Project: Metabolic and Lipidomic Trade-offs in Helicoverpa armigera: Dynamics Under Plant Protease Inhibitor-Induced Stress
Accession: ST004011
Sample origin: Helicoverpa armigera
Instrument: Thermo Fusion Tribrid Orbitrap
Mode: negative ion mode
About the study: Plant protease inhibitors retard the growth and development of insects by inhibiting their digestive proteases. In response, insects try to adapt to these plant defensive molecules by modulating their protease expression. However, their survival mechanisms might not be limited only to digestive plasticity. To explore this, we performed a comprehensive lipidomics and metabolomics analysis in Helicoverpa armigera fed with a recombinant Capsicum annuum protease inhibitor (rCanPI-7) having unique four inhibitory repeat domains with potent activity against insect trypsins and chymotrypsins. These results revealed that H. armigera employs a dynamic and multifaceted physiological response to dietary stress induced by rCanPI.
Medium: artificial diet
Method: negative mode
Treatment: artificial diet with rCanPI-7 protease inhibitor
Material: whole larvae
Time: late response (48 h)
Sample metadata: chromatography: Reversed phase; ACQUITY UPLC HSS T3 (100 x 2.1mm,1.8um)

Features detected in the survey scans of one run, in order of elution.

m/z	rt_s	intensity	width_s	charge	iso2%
587.432	356	2.4e4	50	1	-
627.425	356	1.8e4	35	1	-
308.746	356	1.4e4	14	-	-
328.904	356	1.4e4	89	-	-
658.391	358	9.7e4	20	1	-
613.315	358	9.3e4	29	-	-
309.171	358	5.4e4	55	1	-
532.302	358	4.8e4	16	1	-
354.301	358	3.8e4	11	1	-
642.396	358	3.4e4	18	-	-
458.889	358	2.9e4	58	-	-
600.290	358	2.8e4	16	1	-
236.105	358	2.7e4	43	-	-
668.278	358	2.6e4	14	1	-
489.305	358	2.5e4	12	1	-
640.334	358	2.4e4	29	1	-
637.396	358	2.3e4	11	1	-
736.265	358	2.0e4	11	-	-
610.478	358	1.8e4	28	-	-
927.504	358	1.6e4	16	-	-
804.253	358	1.6e4	12	-	-
328.169	358	1.6e4	18	-	-
875.531	358	1.4e4	12	-	-
318.947	358	1.1e4	39	-	-
872.240	358	1.0e4	12	-	-
473.283	360	5.5e4	43	1	-
361.163	360	4.3e4	35	1	-
515.375	360	2.6e4	9	1	-
390.892	360	1.9e4	72	-	-
727.371	360	1.8e4	12	1	-
622.793	360	1.7e4	161	-	-
254.917	360	1.7e4	72	-	-
318.952	360	1.1e4	151	-	-
299.259	362	7.9e4	16	1	-
328.861	362	1.9e4	76	-	-
447.146	362	1.9e4	18	-	-
790.526	362	1.1e4	37	-	-
420.251	362	1.1e4	181	-	-
919.475	365	8.4e4	44	1	-
615.391	365	5.2e4	12	1	-
511.347	365	2.1e4	12	-	-
534.318	365	1.4e4	14	-	-
602.306	365	1.1e4	11	-	-
695.413	365	1.0e4	58	-	-
757.454	367	5.7e4	9	1	-
475.289	367	3.2e4	17	1	-
747.425	367	2.1e4	11	1	-
711.449	367	1.7e4	11	1	-
519.312	367	1.6e4	16	-	-
490.330	369	3.1e4	16	-	-
478.308	369	2.4e4	26	-	-
865.511	369	2.0e4	23	1	-
941.457	369	1.5e4	42	1	-
367.264	369	1.1e4	16	-	-
390.881	369	1.1e4	71	-	-
300.902	369	1.0e4	76	-	-
402.301	370	2.4e4	12	1	-
494.325	370	1.6e4	16	-	-
340.286	370	1.5e4	12	-	-
701.512	372	4.5e4	21	1	-
380.167	372	1.3e4	37	-	-
611.344	372	1.3e4	12	-	-
265.951	372	1.2e4	99	-	-
719.523	374	3.7e4	16	1	-
645.306	374	1.3e4	21	-	-
428.962	374	1.1e4	47	-	-
477.305	376	7.0e4	30	-	-
577.318	376	2.4e4	14	1	-
401.926	376	2.4e4	71	-	-
723.554	376	1.4e4	28	1	-
492.346	376	1.1e4	21	-	-
369.301	377	2.3e4	14	1	-
599.396	377	1.9e4	15	1	-
921.538	377	1.6e4	8	1	-
637.469	377	1.4e4	42	1	-
565.375	379	5.2e4	15	1	-
380.317	379	2.2e4	15	1	-
458.869	379	1.8e4	78	-	-
594.843	379	1.8e4	62	-	-
555.346	379	1.6e4	14	-	-
707.344	379	1.3e4	22	1	-
376.904	381	3.1e4	104	-	-
408.161	381	1.9e4	38	-	-
240.929	381	1.6e4	104	-	-
893.506	381	1.3e4	16	1	-
366.875	381	1.1e4	63	-	-
561.358	384	6.8e4	14	1	-
551.329	384	3.7e4	16	1	35
675.336	384	2.7e4	14	1	-
527.374	384	2.2e4	12	2	-
364.878	384	1.8e4	51	-	-
867.596	384	1.5e4	14	1	-
296.890	384	1.5e4	67	-	-
621.474	386	1.5e4	54	-	-
734.830	386	1.2e4	28	-	-
298.887	386	1.1e4	99	-	-
1009.590	388	2.2e4	9	1	-
428.317	388	2.0e4	17	1	-
635.417	388	1.7e4	16	1	-
716.841	388	1.5e4	65	-	-
